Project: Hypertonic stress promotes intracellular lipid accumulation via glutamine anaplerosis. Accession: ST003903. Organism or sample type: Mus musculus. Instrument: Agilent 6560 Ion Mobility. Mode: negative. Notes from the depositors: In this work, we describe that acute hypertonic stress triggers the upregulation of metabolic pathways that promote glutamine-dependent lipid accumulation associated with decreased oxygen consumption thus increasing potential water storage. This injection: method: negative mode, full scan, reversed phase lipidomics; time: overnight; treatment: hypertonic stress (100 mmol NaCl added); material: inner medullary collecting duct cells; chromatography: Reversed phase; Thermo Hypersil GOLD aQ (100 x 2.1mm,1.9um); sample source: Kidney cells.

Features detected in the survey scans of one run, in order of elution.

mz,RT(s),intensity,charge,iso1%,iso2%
1598.292,923,8.1e3,-,-,-
1545.257,924,1.6e4,1,82,-
395.007,924,9.8e3,-,-,-
1572.277,925,2.1e4,1,55,-
869.669,925,1.9e4,-,-,-
239.059,925,1.4e4,-,-,-
294.999,925,1.1e4,-,-,-
254.988,925,9.7e3,-,-,-
549.525,925,9.4e3,-,-,-
853.616,925,8.9e3,-,-,-
935.827,927,8.1e3,-,-,-
276.997,928,1.2e4,-,-,-
180.990,928,9.9e3,-,-,-
744.556,928,9.1e3,-,-,-
715.697,929,1.4e4,-,-,-
297.001,929,1.1e4,-,-,-
289.008,930,1.3e4,-,-,-
607.600,930,1.1e4,-,-,-
267.006,930,9.9e3,-,-,-
703.694,931,1.3e4,-,-,-
273.011,931,1.1e4,-,-,-
228.991,931,9.6e3,-,-,-
271.191,931,8.0e3,-,-,-
395.010,932,1.4e4,-,-,-
882.702,932,1.3e4,-,-,-
894.625,932,1.1e4,-,-,-
621.584,932,1.0e4,-,-,-
735.708,932,9.3e3,-,-,-
1059.067,932,8.1e3,-,-,-
549.560,933,1.3e4,-,-,-
266.988,933,9.2e3,-,-,-
868.608,934,2.4e4,1,54,-
276.992,934,1.3e4,-,-,-
873.679,934,1.2e4,-,-,-
337.008,934,1.2e4,-,-,-
439.015,934,1.0e4,-,-,-
1015.067,934,8.4e3,-,-,-
819.775,935,2.4e4,1,55,-
433.014,935,1.6e4,-,-,-
669.623,935,1.5e4,-,-,-
